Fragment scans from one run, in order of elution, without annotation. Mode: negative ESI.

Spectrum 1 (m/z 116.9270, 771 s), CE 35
strong (>30%): 116.9269
medium (5-30%): 99.9242
weak (<5%): 73.0280

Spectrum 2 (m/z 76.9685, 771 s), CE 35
strong (>30%): 76.9685
weak (<5%): 58.9703 59.9657

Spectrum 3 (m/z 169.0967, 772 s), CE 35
strong (>30%): 169.0968
medium (5-30%): 71.0121
weak (<5%): 58.9690 89.9114

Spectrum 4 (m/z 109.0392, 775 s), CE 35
strong (>30%): 56.3692 59.3595 63.2964

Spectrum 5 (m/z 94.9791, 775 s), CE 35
strong (>30%): 76.9685 94.9791

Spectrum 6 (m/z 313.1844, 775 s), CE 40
strong (>30%): 145.0966

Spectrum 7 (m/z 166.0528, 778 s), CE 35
strong (>30%): 79.9558 166.0528
weak (<5%): 80.9637

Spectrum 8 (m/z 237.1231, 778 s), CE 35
strong (>30%): 237.1234
medium (5-30%): 193.1333
weak (<5%): 82.1091 150.1276 188.8697

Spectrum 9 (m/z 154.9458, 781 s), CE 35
strong (>30%): 154.9460
weak (<5%): 76.9686 136.9348

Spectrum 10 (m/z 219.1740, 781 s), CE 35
strong (>30%): 219.1741
weak (<5%): 78.9577 91.1855 92.5623 185.5961 185.6562 191.2117

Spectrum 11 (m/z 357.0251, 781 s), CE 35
strong (>30%): 145.0966 188.9370 206.9487 327.0150
medium (5-30%): 50.9037 181.0574 211.9522 287.0220

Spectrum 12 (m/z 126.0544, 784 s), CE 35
strong (>30%): 50.1664 79.9560 91.1841 92.5869 94.1171 98.1193 106.1838

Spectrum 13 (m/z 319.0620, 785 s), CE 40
strong (>30%): 145.0965 154.9456
medium (5-30%): 172.9565
weak (<5%): 202.0652 241.0643

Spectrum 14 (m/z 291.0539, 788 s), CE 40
strong (>30%): 145.0966
medium (5-30%): 78.0342 155.0589 163.0469 181.0577 287.0225
weak (<5%): 66.0123

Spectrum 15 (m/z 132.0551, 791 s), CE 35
strong (>30%): 115.0021 115.9190
medium (5-30%): 71.0124 88.8878 91.0287 106.0392

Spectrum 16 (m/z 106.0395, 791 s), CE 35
strong (>30%): 106.0395
medium (5-30%): 64.0177 65.0130
weak (<5%): 56.9011 95.9401

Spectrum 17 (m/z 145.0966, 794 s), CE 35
strong (>30%): 145.0966
weak (<5%): 56.9945 101.0591 118.0395

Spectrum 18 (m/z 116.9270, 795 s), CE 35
strong (>30%): 116.9269
medium (5-30%): 99.9242
weak (<5%): 60.9916 73.0279

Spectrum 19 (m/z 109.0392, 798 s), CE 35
strong (>30%): 58.7565 68.0126 73.6592 91.6475

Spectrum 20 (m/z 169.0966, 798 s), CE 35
strong (>30%): 169.0968
medium (5-30%): 71.0123 125.0962
weak (<5%): 144.0842

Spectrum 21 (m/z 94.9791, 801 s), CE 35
strong (>30%): 76.9685 94.9791

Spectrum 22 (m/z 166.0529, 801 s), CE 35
strong (>30%): 79.9558 166.0529
weak (<5%): 80.9636

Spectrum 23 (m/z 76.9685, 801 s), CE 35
strong (>30%): 76.9685
weak (<5%): 58.9704 59.9658

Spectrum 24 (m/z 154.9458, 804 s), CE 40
strong (>30%): 154.9457
weak (<5%): 76.9686

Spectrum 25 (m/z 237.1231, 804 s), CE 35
strong (>30%): 237.1235
medium (5-30%): 193.1330
weak (<5%): 72.0478 78.9579 93.9718 112.9212 218.9089

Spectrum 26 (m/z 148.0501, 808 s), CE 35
strong (>30%): 52.1771 58.1406 63.4860 65.3294 70.7724 73.3740 74.7866 83.6456 107.5009 133.6978

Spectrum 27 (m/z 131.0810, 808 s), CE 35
strong (>30%): 131.0810
weak (<5%): 65.0130 87.0435 89.0127 119.8885

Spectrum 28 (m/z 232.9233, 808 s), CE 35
strong (>30%): 214.9115 232.9233

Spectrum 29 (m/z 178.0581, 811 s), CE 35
strong (>30%): 178.0584
medium (5-30%): 148.0471 176.0427
weak (<5%): 73.9721 82.9564 106.0397 110.0710 130.0367

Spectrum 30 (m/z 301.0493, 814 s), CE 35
strong (>30%): 178.0583
medium (5-30%): 195.0850

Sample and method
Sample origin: Mus musculus
Acquired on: Thermo Q Exactive Orbitrap
Preparation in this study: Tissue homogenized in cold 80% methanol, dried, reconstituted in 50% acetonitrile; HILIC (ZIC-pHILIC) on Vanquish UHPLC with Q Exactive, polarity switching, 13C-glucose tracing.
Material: placenta
Method: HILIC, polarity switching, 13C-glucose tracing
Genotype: Akita (diabetic dam)
This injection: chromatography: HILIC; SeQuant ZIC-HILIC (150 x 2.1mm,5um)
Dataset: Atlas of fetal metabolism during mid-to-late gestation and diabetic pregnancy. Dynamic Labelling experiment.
